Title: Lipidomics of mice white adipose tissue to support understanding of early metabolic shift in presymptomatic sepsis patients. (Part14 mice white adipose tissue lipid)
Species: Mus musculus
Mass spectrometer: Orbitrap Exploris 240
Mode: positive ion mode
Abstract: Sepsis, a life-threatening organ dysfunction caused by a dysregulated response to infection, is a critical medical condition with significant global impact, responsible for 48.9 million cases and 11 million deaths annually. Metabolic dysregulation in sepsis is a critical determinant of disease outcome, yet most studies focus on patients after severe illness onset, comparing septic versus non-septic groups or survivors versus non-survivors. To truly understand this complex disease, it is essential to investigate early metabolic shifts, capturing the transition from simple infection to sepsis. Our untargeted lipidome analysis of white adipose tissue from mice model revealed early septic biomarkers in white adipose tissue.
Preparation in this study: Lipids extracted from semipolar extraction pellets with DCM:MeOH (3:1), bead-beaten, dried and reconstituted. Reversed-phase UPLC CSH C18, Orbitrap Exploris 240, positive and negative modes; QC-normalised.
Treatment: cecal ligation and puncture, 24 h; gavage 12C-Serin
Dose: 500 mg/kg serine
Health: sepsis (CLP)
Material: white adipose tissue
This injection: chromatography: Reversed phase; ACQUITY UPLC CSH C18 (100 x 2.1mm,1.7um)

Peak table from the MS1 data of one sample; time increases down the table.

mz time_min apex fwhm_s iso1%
556.442 3.46 2.2e5 42 36
431.068 3.47 2.7e6 4 37
611.168 3.47 1.2e6 4 -
429.089 3.47 8.9e5 4 33
684.257 3.47 8.8e5 4 55
612.167 3.47 8.8e5 3 57
649.124 3.47 8.7e5 4 60
633.147 3.47 7.7e5 3 65
503.107 3.47 5.2e5 3 51
447.099 3.47 3.9e5 4 41
300.061 3.47 3.1e5 5 -
415.037 3.47 2.3e5 5 -
672.219 3.48 2.1e6 3 62
635.128 3.48 2.0e6 3 58
651.101 3.48 1.6e6 3 62
670.242 3.48 1.3e6 5 62
563.074 3.48 4.0e5 3 41
579.106 3.48 3.2e5 4 49
570.457 3.48 2.7e5 30 -
644.187 3.48 2.3e5 3 66
697.100 3.48 2.3e5 3 -
686.234 3.49 8.1e5 3 64
788.551 3.49 6.9e5 3 47
523.096 3.49 5.5e5 3 49
875.295 3.49 2.6e5 5 70
640.231 3.49 2.3e5 4 -
676.303 3.50 3.3e5 5 34
793.507 3.50 3.3e5 3 46
844.614 3.50 2.9e5 3 58
674.287 3.51 7.4e5 5 28
747.376 3.51 4.9e5 4 39
719.346 3.51 2.3e5 5 39
512.467 3.52 5.6e5 4 34
690.140 3.55 8.5e5 4 64
546.407 3.58 2.3e6 3 35
473.318 3.58 1.1e6 3 40
584.451 3.58 6.0e5 5 -
518.376 3.58 3.4e5 4 40
701.527 3.58 2.8e5 6 32
532.391 3.58 2.2e5 3 -
223.064 3.59 1.7e6 5 -
300.061 3.59 6.8e5 5 -
739.886 3.59 2.1e5 4 -
202.078 3.60 2.5e6 3 12
580.192 3.60 2.4e6 4 45
297.082 3.60 1.5e6 5 19
559.074 3.60 1.3e6 4 50
503.107 3.60 1.1e6 4 50
281.052 3.60 9.9e5 5 16
301.058 3.60 6.5e5 4 -
225.043 3.60 5.9e5 4 -
203.086 3.60 4.8e5 4 -
564.160 3.60 4.6e5 3 -
543.100 3.60 4.3e5 3 32
553.161 3.60 2.8e5 4 -
224.063 3.60 2.5e5 4 -
225.061 3.60 2.5e5 3 -
643.485 3.60 2.4e5 5 -
368.425 3.61 8.9e5 6 33
360.363 3.61 5.4e5 43 38
552.160 3.61 3.4e5 4 -
482.405 3.61 3.1e5 42 -
852.231 3.62 2.6e5 5 -
853.231 3.62 2.3e5 5 -
499.107 3.63 4.3e5 3 44
478.178 3.64 1.8e6 4 45
355.070 3.64 1.8e6 4 33
688.162 3.66 5.1e5 5 63
562.402 3.69 4.6e5 4 47
764.181 3.70 2.3e5 4 -
282.905 3.70 2.2e5 28 -
518.376 3.71 1.6e6 3 38
560.423 3.71 5.7e5 3 -
497.258 3.71 3.9e5 2 -
481.284 3.72 7.7e5 3 32
519.139 3.76 2.5e6 5 -
651.147 3.76 1.7e6 3 -
464.132 3.77 2.7e6 4 -
285.009 3.77 2.6e6 5 -
743.239 3.77 2.5e6 5 -
227.450 3.77 2.0e6 5 -
225.060 3.77 1.9e6 4 -
465.129 3.77 1.6e6 4 -
520.139 3.77 1.6e6 5 -
747.220 3.77 1.4e6 5 -
268.978 3.79 2.0e6 6 -
633.151 3.81 1.7e6 3 66
656.226 3.82 2.5e6 4 -
521.118 3.82 1.9e6 3 -
523.116 3.82 8.9e5 3 -
670.241 3.83 7.6e5 4 62
650.124 3.83 5.9e5 3 -
368.425 3.84 4.5e5 20 -
772.550 3.84 4.4e5 3 -
759.233 3.84 2.2e5 12 126
555.177 3.85 2.8e5 18 -
572.422 3.86 1.3e6 5 36
499.333 3.86 4.8e5 5 39
239.103 3.86 2.6e5 53 -
818.588 3.86 2.4e5 14 -
